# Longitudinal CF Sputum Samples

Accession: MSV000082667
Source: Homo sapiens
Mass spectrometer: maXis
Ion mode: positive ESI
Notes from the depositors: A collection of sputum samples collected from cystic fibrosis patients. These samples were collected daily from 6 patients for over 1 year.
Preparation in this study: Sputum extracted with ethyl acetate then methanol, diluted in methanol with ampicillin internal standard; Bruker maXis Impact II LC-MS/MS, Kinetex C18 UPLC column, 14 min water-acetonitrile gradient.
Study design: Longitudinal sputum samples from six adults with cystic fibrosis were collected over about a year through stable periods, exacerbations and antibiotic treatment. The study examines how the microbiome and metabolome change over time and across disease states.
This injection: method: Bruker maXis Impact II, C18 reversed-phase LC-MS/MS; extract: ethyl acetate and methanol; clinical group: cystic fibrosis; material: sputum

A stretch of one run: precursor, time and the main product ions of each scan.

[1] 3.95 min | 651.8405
84.076,36; 86.092,21; 129.099,100; 173.127,53;
187.069,18; 200.139,17; 201.124,26; 213.084,25;
240.135,19; 342.128,21

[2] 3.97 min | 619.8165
70.061,14; 84.076,35; 86.092,18; 129.099,100;
133.058,30; 173.127,59; 201.124,18; 213.085,30;
240.133,17; 342.131,21

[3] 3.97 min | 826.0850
84.077,19; 129.100,100; 173.127,63; 200.138,31;
201.123,34; 213.088,25; 240.135,22; 470.226,23;
528.282,19; 728.393,17

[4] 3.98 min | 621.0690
84.076,27; 86.092,16; 129.100,100; 133.058,31;
173.128,66; 201.121,22; 213.087,28; 227.064,17;
258.108,16; 342.134,20

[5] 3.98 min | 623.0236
84.076,35; 129.099,100; 133.058,37; 173.127,63;
185.091,18; 200.139,22; 201.122,34; 213.086,25;
227.064,19; 240.134,21

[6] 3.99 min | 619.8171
84.076,31; 86.093,23; 129.099,100; 133.058,29;
173.127,63; 200.140,18; 201.120,23; 213.087,22;
258.109,18; 342.133,17

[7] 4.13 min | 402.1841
110.093,15; 231.092,12; 234.080,8; 261.104,43;
305.095,15; 358.194,47; 364.167,11; 384.173,65;
385.176,13; 402.184,100

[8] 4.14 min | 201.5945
98.094,18; 110.093,58; 192.587,31; 201.594,100

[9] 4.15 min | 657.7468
70.059,8; 84.075,18; 129.099,35; 173.127,18;
175.119,16; 187.071,8; 201.122,8; 255.149,10;
272.172,100; 273.176,17

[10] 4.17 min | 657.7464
70.060,17; 84.076,32; 86.091,17; 129.099,76;
173.128,32; 175.117,19; 200.140,15; 226.118,17;
255.145,24; 272.171,100

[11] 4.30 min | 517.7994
84.076,21; 86.092,32; 90.050,20; 102.051,20;
120.078,100; 129.100,43; 173.127,97; 177.102,18;
201.086,75; 201.122,48

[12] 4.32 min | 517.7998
84.040,24; 84.077,25; 86.091,19; 90.051,17;
102.051,23; 120.078,100; 129.099,45; 173.127,75;
201.087,55; 201.123,43

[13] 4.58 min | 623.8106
120.079,6; 129.101,9; 136.073,6; 455.988,9;
477.999,5; 540.008,12; 558.016,7; 622.030,100

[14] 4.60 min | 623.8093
415.968,5; 476.003,5; 477.995,7; 540.006,11;
558.025,11; 622.028,100

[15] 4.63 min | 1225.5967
126.051,15; 167.032,16; 186.076,34; 197.043,11;
204.086,59; 234.110,11; 274.092,100; 292.104,45;
366.143,10; 495.192,17

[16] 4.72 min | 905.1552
86.092,26; 130.048,23; 147.074,41; 159.089,20;
217.082,21; 234.109,100; 238.120,20; 256.129,31;
430.232,24; 701.346,21

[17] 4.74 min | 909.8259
86.092,34; 129.100,24; 130.048,27; 147.074,51;
201.087,24; 217.081,31; 234.108,100; 238.119,24;
430.230,43; 715.364,25

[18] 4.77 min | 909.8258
86.092,25; 130.047,15; 147.074,31; 159.090,20;
217.083,18; 234.108,100; 256.129,25; 315.184,16;
430.231,24; 715.364,25

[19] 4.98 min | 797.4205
86.092,32; 169.132,100; 197.127,75; 312.193,31;
316.131,50; 345.158,24; 373.151,58; 458.242,48;
486.234,42; 487.238,16

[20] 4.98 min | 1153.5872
169.132,12; 262.103,12; 326.171,7; 458.242,10;
472.241,100; 473.244,27; 486.236,23; 668.363,21;
669.359,8; 682.358,9

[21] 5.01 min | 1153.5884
169.133,6; 183.148,8; 326.176,14; 373.163,6;
458.237,7; 472.241,100; 473.250,27; 486.239,19;
668.357,24; 682.358,9

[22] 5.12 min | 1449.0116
438.235,12; 535.290,29; 536.294,10; 614.326,12;
615.331,14; 632.341,26; 729.393,100; 730.396,47;
731.398,14; 876.458,10

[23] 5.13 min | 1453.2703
438.237,23; 535.288,42; 536.284,10; 614.334,11;
632.340,23; 633.343,13; 729.395,100; 730.399,72;
731.401,15; 876.461,14

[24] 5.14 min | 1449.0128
438.237,15; 535.288,32; 536.294,10; 614.329,16;
632.343,27; 633.339,10; 729.395,100; 730.397,40;
731.400,13; 876.464,12

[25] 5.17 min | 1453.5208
438.236,18; 517.284,10; 535.288,21; 536.292,15;
614.329,22; 632.344,30; 729.390,100; 730.396,52;
731.400,23; 876.479,9

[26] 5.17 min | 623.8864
187.136,4; 189.041,4; 415.974,4; 456.000,5;
456.994,4; 476.004,5; 477.997,6; 540.009,17;
622.032,100

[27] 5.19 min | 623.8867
123.038,5; 187.145,13; 240.131,5; 379.170,5;
393.970,7; 475.994,4; 477.995,6; 540.007,13;
558.020,5; 622.030,100

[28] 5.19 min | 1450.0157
420.223,10; 438.235,16; 535.289,25; 614.335,18;
632.345,27; 633.346,10; 729.392,100; 730.394,46;
731.399,13; 876.459,19

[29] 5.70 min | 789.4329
70.059,16; 86.092,21; 169.132,19; 229.154,100;
316.130,32; 326.175,24; 373.152,44; 458.240,24;
486.238,23; 537.268,27

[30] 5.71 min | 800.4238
70.060,10; 169.135,17; 197.128,10; 229.156,100;
230.157,12; 316.135,18; 373.152,20; 458.238,11;
480.218,10; 486.239,17
